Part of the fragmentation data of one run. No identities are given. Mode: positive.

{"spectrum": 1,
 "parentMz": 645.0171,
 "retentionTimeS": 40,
 "mass": [221.8969, 332.8990, 369.7501, 379.8837, 414.0407, 447.0172, 477.1646, 478.8268, 530.7960, 549.7220, 550.8353, 569.0082, 580.0375, 594.0255, 617.7609, 637.9888, 645.0167],
 "height": [262, 233, 155, 242, 204, 175, 175, 155, 175, 204, 272, 369, 155, 155, 204, 272, 999]}

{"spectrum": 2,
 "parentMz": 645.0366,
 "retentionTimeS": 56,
 "mass": [120.0052, 289.9418, 315.9102, 337.9155, 397.8479, 400.8428, 407.9896, 461.3916, 469.9790, 495.3189, 499.7970, 518.9608, 525.1183, 549.7581, 557.6683, 589.9906, 626.8364],
 "height": [856, 457, 457, 600, 485, 685, 942, 799, 571, 571, 628, 828, 514, 771, 999, 714, 600]}

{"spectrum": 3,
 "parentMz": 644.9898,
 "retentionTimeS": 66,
 "mass": [180.8837, 204.0032, 382.8244, 410.8498, 414.7864, 490.8240, 535.3674, 535.9796, 539.9989, 577.1045, 594.6855, 602.0248, 622.0076, 641.6508],
 "height": [571, 761, 523, 476, 452, 428, 500, 500, 666, 381, 595, 999, 500, 428]}

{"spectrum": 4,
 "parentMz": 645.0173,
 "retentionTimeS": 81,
 "mass": [133.9793, 175.9455, 232.8151, 288.9470, 395.3714, 419.2011, 443.7547, 464.8174, 478.7801, 479.7759, 551.2755, 553.1362, 569.3542, 599.7715, 602.0383, 603.0579, 643.4894],
 "height": [449, 524, 649, 424, 549, 524, 524, 449, 500, 999, 899, 500, 674, 574, 524, 574, 624]}

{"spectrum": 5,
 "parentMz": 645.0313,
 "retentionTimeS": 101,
 "mass": [145.9638, 269.1223, 338.0117, 381.8764, 406.1934, 409.7561, 458.4950, 470.9637, 493.4343, 529.4782, 543.7768, 545.7935, 575.3694, 584.3093, 593.7031, 604.0175, 622.0334, 636.7808],
 "height": [774, 449, 699, 824, 524, 550, 899, 574, 625, 574, 999, 524, 849, 625, 724, 500, 550, 500]}

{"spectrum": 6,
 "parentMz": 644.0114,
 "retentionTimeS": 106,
 "mass": [85.0526, 237.9009, 290.0016, 306.8568, 348.9091, 351.0205, 398.0642, 414.8987, 570.7333, 602.0090, 603.0062, 622.0395, 626.6021, 629.1515, 641.0055, 641.4797, 642.0110, 644.0098],
 "height": [61, 61, 80, 83, 96, 51, 75, 64, 104, 120, 64, 96, 67, 99, 102, 56, 72, 999]}

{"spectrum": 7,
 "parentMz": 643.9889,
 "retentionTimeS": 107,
 "mass": [126.0288, 292.2343, 295.2373, 310.8715, 322.9783, 337.2089, 444.8348, 512.9417, 582.0228, 602.0197, 611.1431, 622.0244],
 "height": [281, 296, 324, 267, 253, 310, 338, 296, 436, 999, 465, 281]}

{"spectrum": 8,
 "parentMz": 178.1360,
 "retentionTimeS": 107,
 "mass": [115.9747, 119.0502, 135.9238, 135.9452, 150.0159, 154.0271, 156.9757],
 "height": [115, 999, 143, 121, 99, 230, 126]}

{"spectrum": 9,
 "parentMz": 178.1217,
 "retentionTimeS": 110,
 "mass": [91.0564, 116.0007, 119.0486, 150.9723, 167.0402, 174.9845, 178.1242],
 "height": [39, 36, 128, 29, 37, 39, 999]}

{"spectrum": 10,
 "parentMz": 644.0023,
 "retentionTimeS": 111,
 "mass": [134.9290, 180.9299, 228.9066, 307.0126, 362.8772, 379.7706, 437.8221, 464.8747, 497.7011, 499.8957, 540.0862, 551.3356, 561.9952, 569.0310, 589.5338, 603.0391, 641.0103, 644.0108],
 "height": [48, 38, 36, 35, 33, 31, 38, 51, 63, 50, 33, 46, 31, 55, 46, 33, 111, 999]}

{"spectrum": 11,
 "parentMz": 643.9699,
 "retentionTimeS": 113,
 "mass": [171.1066, 202.9469, 308.2892, 309.9523, 314.0100, 340.2294, 361.9129, 439.8505, 480.0357, 482.8539, 509.9381, 521.3832, 549.7346, 553.0294, 556.4974, 561.6826, 579.8130, 602.0399],
 "height": [684, 462, 444, 518, 999, 425, 500, 389, 444, 351, 351, 462, 444, 536, 666, 425, 703, 500]}

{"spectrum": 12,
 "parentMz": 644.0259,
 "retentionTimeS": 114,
 "mass": [193.0711, 209.0683, 242.9238, 275.1161, 300.0391, 314.8887, 359.2517, 480.1352, 518.0047, 524.7642, 535.1797, 535.8363, 575.7883, 602.0204, 641.0081, 641.5172, 644.0186],
 "height": [71, 74, 65, 97, 55, 74, 65, 81, 52, 68, 71, 58, 103, 116, 307, 97, 999]}

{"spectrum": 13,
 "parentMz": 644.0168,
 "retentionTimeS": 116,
 "mass": [199.8122, 222.8870, 349.9594, 355.8003, 356.9544, 363.8723, 367.9615, 407.0311, 503.8375, 517.6554, 528.7750, 538.0215, 539.9869, 547.4717, 600.7240, 602.1262, 640.9041, 644.0142],
 "height": [90, 106, 60, 79, 54, 60, 57, 65, 57, 62, 87, 46, 98, 52, 62, 49, 87, 999]}

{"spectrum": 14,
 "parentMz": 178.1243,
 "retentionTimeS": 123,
 "mass": [119.0475, 131.0064, 145.1564, 158.9630, 178.1227],
 "height": [134, 74, 117, 61, 999]}

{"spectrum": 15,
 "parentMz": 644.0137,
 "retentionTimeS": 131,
 "mass": [134.9228, 273.0276, 273.0581, 302.1266, 316.8041, 325.1741, 394.9985, 408.8334, 453.9295, 511.9597, 550.7617, 572.9236, 574.2250, 599.9617, 602.0052, 640.9063, 641.0096, 644.0129],
 "height": [76, 73, 84, 82, 67, 84, 67, 61, 87, 64, 79, 108, 79, 84, 64, 67, 233, 999]}

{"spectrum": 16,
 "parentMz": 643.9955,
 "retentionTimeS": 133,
 "mass": [210.0463, 227.2024, 249.9259, 273.0244, 316.9529, 338.9543, 349.9201, 389.0004, 396.3686, 502.3588, 561.9799, 563.0381, 570.7355, 582.0241, 586.5103, 601.9838, 603.0466, 641.0092],
 "height": [853, 647, 676, 794, 735, 676, 676, 705, 647, 823, 794, 705, 970, 823, 705, 735, 617, 999]}

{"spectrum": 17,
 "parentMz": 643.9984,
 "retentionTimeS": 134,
 "mass": [154.1263, 249.9899, 288.9354, 322.8349, 322.9398, 324.8617, 340.8065, 358.9795, 375.9524, 455.9285, 511.4201, 580.7983, 602.0333, 625.8287, 637.9571, 641.0076, 642.4969],
 "height": [895, 625, 395, 416, 520, 520, 375, 666, 687, 416, 687, 520, 458, 375, 375, 999, 562]}

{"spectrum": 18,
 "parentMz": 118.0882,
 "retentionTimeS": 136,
 "mass": [118.0872],
 "height": [999]}

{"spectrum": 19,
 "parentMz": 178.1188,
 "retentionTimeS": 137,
 "mass": [95.0591, 119.0483, 130.9969, 132.0006, 140.9549, 145.0298, 149.0152, 154.0585, 158.9704, 167.0315],
 "height": [513, 999, 410, 461, 461, 768, 896, 845, 513, 922]}

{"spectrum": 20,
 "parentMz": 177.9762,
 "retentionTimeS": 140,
 "mass": [117.0706, 119.0497, 148.9897, 152.0226, 166.0441],
 "height": [259, 999, 198, 313, 320]}

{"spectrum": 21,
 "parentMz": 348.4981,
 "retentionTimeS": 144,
 "mass": [116.0006, 227.2063, 248.8453, 270.8755, 275.9665, 283.0354, 313.9553, 329.0567, 343.8364],
 "height": [567, 918, 432, 864, 675, 567, 999, 621, 675]}

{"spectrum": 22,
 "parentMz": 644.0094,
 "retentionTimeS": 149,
 "mass": [125.0287, 137.1761, 185.9485, 292.9510, 305.8841, 348.9131, 350.9070, 374.9426, 395.1276, 397.0551, 440.4151, 481.9524, 530.0168, 554.3279, 582.0324, 620.7570, 641.0234, 644.0108],
 "height": [77, 97, 63, 91, 77, 102, 65, 88, 63, 80, 88, 77, 117, 94, 88, 74, 77, 999]}

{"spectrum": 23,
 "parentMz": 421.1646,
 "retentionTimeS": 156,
 "mass": [177.0208, 192.0086, 220.0266, 233.0801, 235.9104, 237.9344, 241.0232, 313.2085, 347.7480, 363.1677, 364.1628, 378.1754, 380.9666, 390.0853, 403.0224, 419.1156, 419.2660, 421.1669],
 "height": [69, 109, 116, 79, 136, 76, 89, 126, 116, 112, 76, 109, 106, 126, 86, 99, 76, 999]}

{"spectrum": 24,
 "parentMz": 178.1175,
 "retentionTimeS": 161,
 "mass": [91.0526, 114.9712, 119.0485, 135.0073, 149.0029, 153.9283, 154.9410, 158.9587, 167.0233],
 "height": [275, 402, 999, 287, 275, 344, 298, 275, 241]}

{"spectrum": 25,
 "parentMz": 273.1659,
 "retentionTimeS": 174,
 "mass": [137.0008, 141.0885, 142.0184, 157.0603, 174.9634, 197.1163, 210.9239, 215.0516, 239.9849, 248.9235, 263.0627, 273.1686],
 "height": [70, 106, 85, 73, 55, 61, 100, 82, 85, 88, 73, 999]}

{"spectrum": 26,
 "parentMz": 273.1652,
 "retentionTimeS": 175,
 "mass": [140.0349, 165.0988, 210.9243, 220.9559, 245.7352, 249.0934, 255.1595, 257.0447, 273.1690],
 "height": [89, 63, 52, 71, 97, 65, 63, 65, 999]}

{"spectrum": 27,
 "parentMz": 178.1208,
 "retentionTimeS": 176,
 "mass": [94.8995, 95.0139, 100.9930, 119.0499, 120.0525, 125.0179, 128.9471, 129.0995, 162.9657, 178.1217],
 "height": [72, 46, 36, 92, 44, 50, 50, 42, 72, 999]}

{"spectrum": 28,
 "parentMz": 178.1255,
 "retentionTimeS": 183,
 "mass": [84.9614, 88.0170, 97.9901, 117.0707, 119.0486, 134.0064, 149.0161, 152.9490, 155.9779, 164.9811, 171.9495, 173.0225, 178.1226],
 "height": [100, 113, 88, 70, 155, 64, 131, 64, 186, 94, 104, 64, 999]}

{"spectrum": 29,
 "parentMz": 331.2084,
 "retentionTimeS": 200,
 "mass": [155.0173, 161.0029, 195.1191, 205.0966, 212.9502, 214.0946, 225.1382, 230.9787, 232.8547, 233.0327, 269.8884, 272.0550, 280.1295, 288.9834, 289.1169, 307.0212, 309.0005, 331.2121],
 "height": [73, 57, 76, 89, 92, 95, 79, 62, 65, 62, 73, 79, 100, 73, 60, 68, 87, 999]}

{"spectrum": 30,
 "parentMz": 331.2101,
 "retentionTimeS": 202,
 "mass": [124.0372, 133.9699, 147.0809, 164.9664, 165.0985, 196.0337, 211.9729, 248.8816, 263.1557, 275.0776, 286.9332, 300.9223, 329.1910, 331.2102],
 "height": [30, 40, 62, 32, 64, 59, 40, 32, 56, 30, 30, 30, 120, 999]}

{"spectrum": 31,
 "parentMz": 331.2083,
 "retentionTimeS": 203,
 "mass": [149.1300, 187.0325, 219.1740, 227.1990, 246.9066, 249.1353, 253.8168, 263.9716, 264.9664, 291.0501, 292.8858, 296.9011, 297.0223, 307.0316, 310.1841, 329.1517, 329.1937, 331.2101],
 "height": [88, 103, 85, 85, 97, 91, 85, 63, 94, 72, 100, 72, 66, 88, 69, 66, 182, 999]}

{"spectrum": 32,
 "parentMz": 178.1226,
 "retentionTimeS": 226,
 "mass": [91.0549, 114.9649, 115.9588, 119.0516, 131.0004, 150.0489, 155.9754, 178.1239],
 "height": [63, 63, 105, 129, 72, 105, 75, 999]}

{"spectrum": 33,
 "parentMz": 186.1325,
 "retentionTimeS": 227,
 "mass": [75.0266, 93.0370, 117.0761, 127.0999, 141.9673, 145.0232, 146.9589, 161.9443, 163.1142, 165.0648, 165.1113, 171.0264, 172.9416, 177.8761, 178.1107, 181.1225, 182.1304, 186.1306],
 "height": [84, 65, 78, 89, 84, 130, 78, 67, 999, 103, 81, 70, 76, 67, 81, 221, 100, 213]}

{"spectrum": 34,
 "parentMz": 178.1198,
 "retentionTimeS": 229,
 "mass": [88.9511, 118.9173, 119.0502, 120.0562, 130.8921, 132.0042, 143.9772, 154.9382, 155.9776, 178.1231],
 "height": [57, 49, 170, 72, 62, 70, 59, 46, 67, 999]}

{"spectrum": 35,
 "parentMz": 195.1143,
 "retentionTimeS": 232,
 "mass": [89.0573, 117.0581, 133.0860, 135.0426, 136.0481, 137.0955, 141.0814, 149.0057, 152.0847, 153.0083, 170.9751, 177.1065, 185.0495, 185.0977, 192.0671, 195.1120],
 "height": [73, 58, 51, 75, 107, 51, 58, 64, 44, 78, 47, 60, 49, 55, 78, 999]}

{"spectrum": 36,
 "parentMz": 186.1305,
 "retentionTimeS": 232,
 "mass": [75.0255, 79.0177, 84.9571, 93.0406, 103.0236, 114.9505, 121.0665, 138.9839, 143.9687, 145.1059, 156.9925, 163.1136, 166.9782, 174.9883, 176.9641, 181.1229, 181.9487],
 "height": [77, 73, 47, 63, 44, 61, 42, 42, 67, 115, 53, 999, 40, 40, 53, 176, 59]}

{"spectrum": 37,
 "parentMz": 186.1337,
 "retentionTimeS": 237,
 "mass": [75.0266, 93.0305, 111.0795, 116.0032, 127.9579, 129.0919, 145.1062, 158.0866, 162.0120, 163.1136, 167.0362, 181.1222, 181.9471, 182.1240],
 "height": [59, 78, 53, 53, 70, 49, 171, 47, 74, 999, 63, 434, 161, 104]}

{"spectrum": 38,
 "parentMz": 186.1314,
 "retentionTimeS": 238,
 "mass": [75.0212, 77.0076, 79.0185, 93.0384, 107.0509, 109.0506, 121.0643, 127.0793, 136.9541, 141.9587, 145.1050, 163.1145, 164.1154, 164.9883, 180.0197, 181.0818, 181.1267, 186.1331],
 "height": [95, 103, 59, 46, 72, 49, 110, 77, 51, 49, 311, 999, 187, 41, 56, 69, 241, 113]}

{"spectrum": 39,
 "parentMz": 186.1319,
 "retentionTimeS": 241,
 "mass": [75.0268, 89.0411, 109.1052, 119.9961, 121.0695, 123.1150, 127.0936, 145.1042, 154.9753, 161.9938, 163.1164, 163.9429, 164.1167, 180.0132, 181.1254, 181.9468, 182.1406, 186.1304],
 "height": [226, 75, 72, 119, 172, 68, 165, 333, 61, 56, 999, 128, 245, 63, 957, 65, 98, 203]}

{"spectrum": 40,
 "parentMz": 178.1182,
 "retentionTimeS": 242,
 "mass": [98.9759, 116.0757, 119.0493, 129.0982, 130.0470, 146.9458, 149.0071],
 "height": [166, 389, 999, 268, 324, 213, 287]}

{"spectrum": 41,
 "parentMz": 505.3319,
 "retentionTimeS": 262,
 "mass": [105.0706, 111.0389, 179.0506, 195.1173, 200.0235, 217.0597, 253.0106, 260.9814, 285.1076, 390.0064, 393.1236, 414.8358, 415.0338, 433.2455, 454.7890, 455.4724, 458.9522, 505.3336],
 "height": [83, 86, 103, 116, 80, 106, 93, 113, 80, 96, 73, 83, 70, 73, 136, 73, 96, 999]}

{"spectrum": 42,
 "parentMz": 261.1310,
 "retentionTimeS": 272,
 "mass": [78.9803, 110.9673, 172.9878, 174.8730, 175.9562, 176.9757, 192.9661, 215.9754, 216.9353, 245.1237, 249.7387, 261.1330],
 "height": [56, 62, 74, 85, 100, 82, 68, 65, 94, 74, 50, 999]}

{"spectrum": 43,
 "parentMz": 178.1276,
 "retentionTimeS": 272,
 "mass": [91.0540, 95.0616, 115.0629, 118.9235, 119.0531, 125.9647, 137.9249, 141.9944, 145.9739, 158.9648, 172.9548],
 "height": [999, 685, 462, 555, 555, 315, 351, 370, 777, 518, 333]}

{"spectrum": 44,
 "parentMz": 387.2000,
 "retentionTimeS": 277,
 "mass": [99.9898, 128.0316, 164.1549, 205.1651, 214.9838, 218.0333, 241.9428, 283.2654, 287.1230, 301.1951, 339.0145, 339.9871, 341.1936, 357.1138, 374.4566, 385.1706, 385.3418, 387.1994],
 "height": [64, 46, 50, 76, 42, 78, 54, 44, 72, 50, 48, 54, 102, 46, 44, 48, 84, 999]}

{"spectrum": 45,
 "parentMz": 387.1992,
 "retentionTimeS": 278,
 "mass": [99.9860, 111.0814, 135.0795, 195.1039, 246.0893, 271.0519, 283.1755, 293.2117, 303.1960, 321.9397, 327.7827, 341.1974, 342.1956, 352.0788, 353.1620, 361.9807, 385.3490, 387.1992],
 "height": [60, 52, 77, 60, 46, 77, 62, 37, 66, 43, 58, 64, 37, 132, 54, 58, 43, 999]}

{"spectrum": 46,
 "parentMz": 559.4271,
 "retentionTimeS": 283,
 "mass": [101.0965, 117.0896, 149.0246, 175.1330, 177.0162, 206.9203, 233.1664, 237.0588, 237.1089, 271.0142, 289.1951, 291.2235, 395.0023, 473.1335, 495.0132, 530.3257, 541.3936, 542.4131],
 "height": [152, 999, 157, 370, 135, 129, 180, 140, 152, 146, 157, 140, 118, 163, 123, 168, 421, 241]}

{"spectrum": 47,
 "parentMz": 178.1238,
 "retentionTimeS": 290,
 "mass": [118.9637, 119.0477, 149.0094, 178.1240],
 "height": [84, 151, 81, 999]}

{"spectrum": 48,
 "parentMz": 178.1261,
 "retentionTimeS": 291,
 "mass": [115.9976, 119.0464, 131.0020, 136.9429, 137.9619, 140.9936, 153.9397, 155.0329, 158.9771, 166.9157],
 "height": [762, 999, 552, 736, 631, 552, 421, 604, 684, 526]}

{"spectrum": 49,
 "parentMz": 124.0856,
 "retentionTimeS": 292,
 "mass": [80.0464, 113.9606, 124.0870],
 "height": [163, 65, 999]}

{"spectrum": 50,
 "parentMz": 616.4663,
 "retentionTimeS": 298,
 "mass": [185.9473, 225.9290, 228.9169, 229.9551, 232.9218, 243.9417, 245.9372, 247.9314, 248.9790, 288.9402, 310.0302, 351.9577, 393.9666, 413.9727, 415.9758, 540.0016, 558.0115, 616.4672],
 "height": [214, 225, 283, 248, 237, 248, 999, 450, 243, 318, 237, 294, 318, 502, 260, 653, 318, 572]}

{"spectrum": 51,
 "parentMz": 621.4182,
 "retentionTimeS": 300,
 "mass": [243.9400, 245.9369, 246.9218, 247.9338, 267.9443, 287.9481, 289.9427, 331.9575, 351.9603, 393.9730, 413.9785, 415.9738, 455.9836, 475.9923, 477.9922, 540.0048, 558.0172, 621.4202],
 "height": [86, 207, 93, 155, 82, 134, 105, 99, 147, 143, 146, 105, 141, 137, 117, 454, 185, 999]}

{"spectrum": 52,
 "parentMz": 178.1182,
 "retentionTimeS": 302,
 "mass": [119.0511, 138.0687, 150.0067, 150.0623, 154.9268, 154.9849, 159.0019, 162.0606, 178.1205],
 "height": [150, 41, 47, 53, 49, 53, 47, 47, 999]}

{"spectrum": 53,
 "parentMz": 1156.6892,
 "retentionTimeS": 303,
 "mass": [184.1615, 212.1622, 214.0805, 299.1958, 310.2111, 356.2129, 407.2330, 443.2487, 458.2666, 488.2769, 538.3253, 556.3326, 601.3531, 669.4124, 752.4428, 859.4927, 945.5201, 1156.6936],
 "height": [98, 262, 93, 132, 137, 100, 140, 132, 132, 93, 282, 174, 122, 225, 100, 108, 184, 999]}

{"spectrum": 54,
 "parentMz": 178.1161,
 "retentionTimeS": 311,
 "mass": [91.0514, 119.0491],
 "height": [237, 999]}

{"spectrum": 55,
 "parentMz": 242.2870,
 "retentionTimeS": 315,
 "mass": [99.1169, 133.0982, 153.1272, 183.1468, 185.0539, 196.9251, 225.9845, 226.1869, 242.2855],
 "height": [112, 82, 99, 68, 106, 99, 55, 78, 999]}

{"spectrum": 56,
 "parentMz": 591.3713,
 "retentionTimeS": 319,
 "mass": [118.0924, 177.0160, 193.0859, 203.9943, 206.9219, 220.9413, 262.9119, 275.1095, 297.0275, 344.0107, 384.9253, 421.0115, 503.3142, 546.3649, 556.9833, 567.0184, 588.2654, 591.3699],
 "height": [81, 63, 66, 92, 63, 81, 89, 78, 95, 63, 57, 57, 81, 57, 54, 54, 66, 999]}

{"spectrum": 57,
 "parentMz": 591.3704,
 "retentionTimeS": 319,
 "mass": [172.9968, 178.1156, 179.1163, 218.9134, 248.0429, 311.9246, 357.0753, 399.0888, 483.4699, 487.3258, 488.3492, 503.0341, 511.2051, 545.3651, 549.0397, 565.0174, 566.9387, 591.3694],
 "height": [59, 59, 59, 59, 69, 89, 82, 72, 64, 107, 115, 61, 56, 89, 56, 92, 64, 999]}

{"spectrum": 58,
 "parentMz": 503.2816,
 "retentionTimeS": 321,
 "mass": [132.9272, 190.8672, 239.0273, 269.2143, 288.1569, 313.2696, 330.8556, 361.2783, 411.2807, 440.1501, 441.6559, 448.7216, 457.2824, 458.2786, 481.0591, 496.0461, 501.3182, 503.2830],
 "height": [71, 59, 61, 44, 66, 42, 44, 66, 51, 66, 44, 39, 98, 47, 69, 54, 44, 999]}

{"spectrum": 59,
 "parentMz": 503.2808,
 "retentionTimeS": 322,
 "mass": [166.0473, 241.0932, 252.8606, 259.1185, 273.1148, 274.9169, 300.2216, 383.2423, 399.2416, 401.0104, 405.2608, 419.1887, 423.0239, 437.1969, 458.2981, 468.2144, 483.3394, 503.2802],
 "height": [180, 80, 83, 86, 104, 80, 90, 83, 69, 86, 118, 100, 73, 90, 90, 107, 83, 999]}

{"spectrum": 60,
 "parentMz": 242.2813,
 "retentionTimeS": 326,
 "mass": [85.1046, 136.0105, 155.0705, 242.2815],
 "height": [147, 62, 74, 999]}

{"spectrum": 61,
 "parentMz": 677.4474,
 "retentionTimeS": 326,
 "mass": [296.2278, 312.9894, 331.1736, 340.2997, 340.6542, 342.9876, 349.2527, 365.2461, 371.0107, 371.1729, 393.8710, 468.9594, 481.2161, 653.5908, 673.8918, 674.8260, 674.9079, 677.4414],
 "height": [57, 65, 62, 79, 76, 68, 62, 70, 60, 70, 57, 79, 65, 103, 62, 68, 70, 999]}

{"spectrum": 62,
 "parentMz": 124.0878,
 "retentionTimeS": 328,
 "mass": [99.9440, 124.0877],
 "height": [65, 999]}

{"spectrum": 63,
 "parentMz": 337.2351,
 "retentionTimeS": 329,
 "mass": [165.0867, 191.1815, 211.9339, 231.8694, 234.9271, 249.1885, 272.9346, 277.1734, 313.0541, 331.2083, 337.2325],
 "height": [73, 58, 84, 96, 52, 107, 78, 90, 52, 58, 999]}

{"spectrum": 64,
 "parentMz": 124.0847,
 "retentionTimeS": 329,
 "mass": [84.0432, 84.9576, 107.0602, 124.0863],
 "height": [55, 92, 106, 999]}

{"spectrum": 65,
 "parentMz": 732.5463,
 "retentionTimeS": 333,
 "mass": [136.9200, 175.1309, 192.9958, 233.1742, 247.1213, 248.1684, 321.0714, 366.2339, 380.9323, 557.5251, 610.6049, 628.2520, 630.7334, 649.0646, 699.7455, 715.5090, 716.9056, 732.5393],
 "height": [160, 335, 120, 310, 100, 155, 105, 155, 110, 180, 165, 120, 185, 200, 135, 110, 105, 999]}

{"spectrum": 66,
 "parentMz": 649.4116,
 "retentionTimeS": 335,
 "mass": [137.1290, 140.0664, 163.1382, 216.9170, 228.9981, 243.0026, 281.0048, 282.0019, 351.1820, 446.1875, 474.8387, 478.2496, 545.3686, 551.1017, 590.0941, 603.4095, 604.7605, 649.4172],
 "height": [81, 81, 81, 57, 94, 61, 91, 101, 61, 67, 64, 71, 128, 71, 57, 121, 81, 999]}

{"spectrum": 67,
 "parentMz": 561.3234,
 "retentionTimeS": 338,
 "mass": [87.0433, 140.0474, 198.0707, 285.1159, 293.0257, 296.8827, 324.8982, 371.2107, 383.1109, 427.1909, 454.2318, 454.9337, 457.2890, 513.0429, 538.5181, 541.0181, 558.3820, 561.3279],
 "height": [106, 100, 72, 66, 78, 81, 72, 72, 75, 100, 66, 69, 100, 81, 88, 69, 66, 999]}

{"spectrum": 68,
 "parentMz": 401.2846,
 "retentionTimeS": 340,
 "mass": [123.0783, 133.9692, 199.0695, 200.1419, 206.1537, 230.9901, 235.9299, 238.9730, 241.1181, 313.1958, 381.8746, 388.0013, 399.1846, 399.2432, 399.2775, 401.2849],
 "height": [89, 75, 58, 89, 68, 103, 79, 55, 55, 89, 86, 110, 62, 79, 123, 999]}

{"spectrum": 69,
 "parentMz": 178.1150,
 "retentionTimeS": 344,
 "mass": [91.0553, 116.0322, 119.0494, 131.9743, 142.9618, 148.0889, 158.9912],
 "height": [379, 534, 999, 430, 534, 465, 310]}

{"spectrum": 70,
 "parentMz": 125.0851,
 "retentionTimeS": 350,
 "mass": [81.0672, 84.9601, 102.9727, 106.0206, 114.9731],
 "height": [451, 999, 387, 467, 709]}

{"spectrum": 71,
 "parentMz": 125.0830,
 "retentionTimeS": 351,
 "mass": [80.0483, 107.0605, 125.0847],
 "height": [276, 179, 999]}

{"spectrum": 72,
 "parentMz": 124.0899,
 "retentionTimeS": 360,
 "mass": [84.0445, 113.9673, 124.0867],
 "height": [45, 53, 999]}

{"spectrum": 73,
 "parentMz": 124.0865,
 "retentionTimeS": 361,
 "mass": [123.0520, 123.0925, 124.0450, 124.0855],
 "height": [147, 232, 69, 999]}

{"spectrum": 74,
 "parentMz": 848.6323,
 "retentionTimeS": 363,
 "mass": [149.0278, 162.9932, 167.1012, 300.9315, 361.1350, 367.2550, 433.2263, 686.2059, 767.9987, 786.0304, 814.0505, 831.6082, 845.4292, 848.6395],
 "height": [312, 300, 237, 225, 237, 200, 300, 237, 225, 225, 275, 512, 200, 999]}

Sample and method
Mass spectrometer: maXis
Study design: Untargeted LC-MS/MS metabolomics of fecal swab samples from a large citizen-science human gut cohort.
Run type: blank
Title: AmericanGut3K dataset
Tags: Fecal
